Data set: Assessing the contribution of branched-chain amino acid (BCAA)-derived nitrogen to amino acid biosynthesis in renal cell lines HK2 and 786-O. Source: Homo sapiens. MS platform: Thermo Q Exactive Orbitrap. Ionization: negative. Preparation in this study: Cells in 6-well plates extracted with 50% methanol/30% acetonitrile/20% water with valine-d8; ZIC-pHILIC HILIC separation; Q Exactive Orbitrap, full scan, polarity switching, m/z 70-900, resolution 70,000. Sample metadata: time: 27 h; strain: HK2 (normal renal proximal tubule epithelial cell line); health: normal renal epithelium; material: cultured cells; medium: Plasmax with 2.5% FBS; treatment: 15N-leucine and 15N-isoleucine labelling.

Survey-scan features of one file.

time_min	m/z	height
17.52	100.985	7.5e7
17.52	188.939	6.7e7
17.52	122.967	4.1e7
17.52	166.957	4.0e7
17.52	440.859	3.8e7
17.52	367.881	3.1e7
17.52	612.795	3.1e7
17.52	206.949	2.6e7
17.52	312.913	2.5e7
17.52	140.978	1.7e7
17.52	272.921	1.5e7
17.52	665.777	6.7e6
17.52	80.012	6.4e6
17.52	190.954	3.2e6
17.52	579.807	3.2e6
17.52	402.883	1.9e6
17.52	416.898	1.8e6
17.52	145.983	1.7e6
17.52	601.804	1.3e6
17.52	666.279	1.3e6
17.52	526.825	1.3e6
17.54	268.924	3.4e7
17.54	144.975	2.3e7
17.54	202.952	4.5e6
17.54	378.885	3.7e6
17.54	348.387	3.3e6
17.54	590.813	2.3e6
17.54	389.876	1.7e6
17.54	124.001	1.2e6
17.56	163.963	1.7e6
17.56	228.919	1.2e6
17.56	482.870	1.2e6
17.58	116.959	3.5e6
17.58	620.782	2.3e6
17.58	673.764	1.6e6
17.58	640.777	1.6e6
17.58	726.747	1.5e6
17.58	567.800	1.3e6
17.58	693.759	1.3e6
17.60	461.836	1.3e6
17.62	408.854	7.8e6
17.62	355.872	6.8e6
17.62	375.868	6.1e6
17.62	734.733	2.8e6
17.62	668.762	1.3e6
17.64	456.833	1.0e7
17.64	522.805	8.0e6
17.64	628.769	7.0e6
17.64	500.823	3.5e6
17.66	416.841	2.5e7
17.66	350.869	2.3e7
17.66	562.797	4.5e6
17.66	363.859	2.3e6
17.66	284.897	1.6e6
17.66	394.860	1.5e6
17.66	383.855	1.5e6
17.69	310.877	2.7e7
17.69	160.949	6.0e6
17.69	538.779	3.2e6
17.69	95.985	2.7e6
17.69	644.743	2.4e6
17.69	516.797	2.0e6
17.69	328.887	1.7e6
17.69	424.828	1.6e6
17.69	372.877	1.4e6
17.71	288.895	4.5e6
17.71	472.807	3.2e6
17.71	578.771	1.8e6
17.73	244.905	3.2e7
17.73	204.912	3.1e7
17.73	178.933	1.5e7
17.73	182.931	1.1e7
17.73	432.815	7.9e6
17.73	138.941	7.2e6
17.73	366.843	6.9e6
17.73	222.923	2.0e6
17.75	326.851	8.1e6
17.75	200.941	5.5e6
17.75	139.975	4.8e6
17.75	94.980	3.5e6
17.75	448.789	2.2e6
17.75	304.869	1.8e6
17.75	554.753	1.4e6
17.77	116.959	1.4e7
17.77	260.879	8.4e6
17.77	220.886	8.3e6
17.77	160.949	6.5e6
17.77	156.951	1.7e6
17.77	342.824	1.5e6
17.77	382.817	1.5e6
17.79	91.022	2.3e6
17.79	90.971	1.4e6
17.81	93.034	1.8e6
17.81	198.905	1.1e6
17.98	87.045	1.3e6
18.00	93.034	1.9e6
18.05	87.045	1.3e6
18.07	90.971	3.0e6
18.07	91.022	2.3e6
18.09	156.942	2.2e6
18.19	90.971	3.2e6
18.21	156.942	2.1e6
18.21	115.076	2.0e6
18.28	94.980	4.6e6
18.28	87.045	1.3e6
18.38	100.985	1.2e7
18.38	156.942	2.0e6
18.43	94.993	1.2e6
18.49	96.969	1.2e6
18.55	91.022	2.2e6
18.57	115.076	1.9e6
18.57	87.045	1.3e6
18.66	94.980	4.4e6
18.66	90.971	3.9e6
18.75	94.980	4.9e6
18.75	94.993	1.3e6
18.79	94.980	4.7e6
18.94	96.969	1.2e6
18.97	87.045	1.3e6
19.03	94.980	4.8e6
19.03	91.022	2.2e6
19.18	94.980	4.6e6
19.22	172.957	1.1e6
19.29	87.045	1.2e6
19.44	94.980	4.6e6
19.44	91.022	2.1e6
19.48	87.045	1.2e6
19.50	94.993	1.6e6
19.52	94.980	4.6e6
19.52	115.076	1.8e6
19.57	94.980	4.9e6
19.57	90.971	4.5e6
19.63	90.971	4.5e6
19.72	87.045	1.2e6
19.76	94.993	1.8e6
19.83	91.022	2.2e6
19.85	90.971	4.5e6
19.91	94.980	5.1e6
19.91	90.971	4.4e6
19.91	94.993	1.8e6
19.96	90.971	4.6e6
19.98	93.034	1.8e6
20.00	90.971	4.3e6
20.00	87.045	1.2e6
20.06	91.022	2.2e6
20.15	115.076	1.9e6
20.19	94.980	4.6e6
20.28	94.993	2.0e6
20.39	87.045	1.2e6
20.46	94.980	4.7e6
20.46	90.971	4.6e6
20.50	94.980	4.8e6
20.50	87.045	1.2e6
20.56	87.045	1.3e6
20.59	90.971	4.7e6
20.65	94.993	2.1e6
20.67	90.971	4.8e6
20.73	100.985	6.9e6
20.73	194.905	4.1e6
20.73	116.928	3.7e6
20.73	91.022	2.2e6
20.73	156.942	1.6e6
20.73	184.967	1.6e6
20.73	144.975	1.4e6
20.80	90.971	4.7e6
20.80	94.980	4.6e6
20.89	94.993	2.0e6
20.93	94.980	4.7e6
20.93	90.971	4.5e6
21.06	90.971	4.0e6
21.10	94.980	4.8e6
21.12	115.076	1.9e6
21.18	87.045	1.3e6
21.25	172.957	1.2e6
21.27	93.034	1.8e6
21.29	91.022	2.0e6
21.36	91.022	2.3e6
21.36	172.957	1.3e6
21.36	87.045	1.3e6
21.38	115.076	1.9e6
21.38	93.034	1.8e6
21.40	94.980	4.6e6
21.51	172.957	1.4e6
21.51	87.045	1.2e6
21.55	146.965	1.1e6
21.58	87.045	1.3e6
21.60	93.034	1.9e6
21.66	172.957	1.6e6
21.70	91.022	2.1e6
21.70	90.971	1.9e6
21.75	91.022	2.2e6
21.75	115.076	2.0e6
21.75	87.045	1.3e6
21.77	93.034	1.9e6
21.92	91.022	2.3e6
21.92	172.957	1.7e6
21.94	93.034	1.9e6
22.03	94.980	4.1e6
22.07	172.957	1.7e6
22.09	91.022	2.2e6
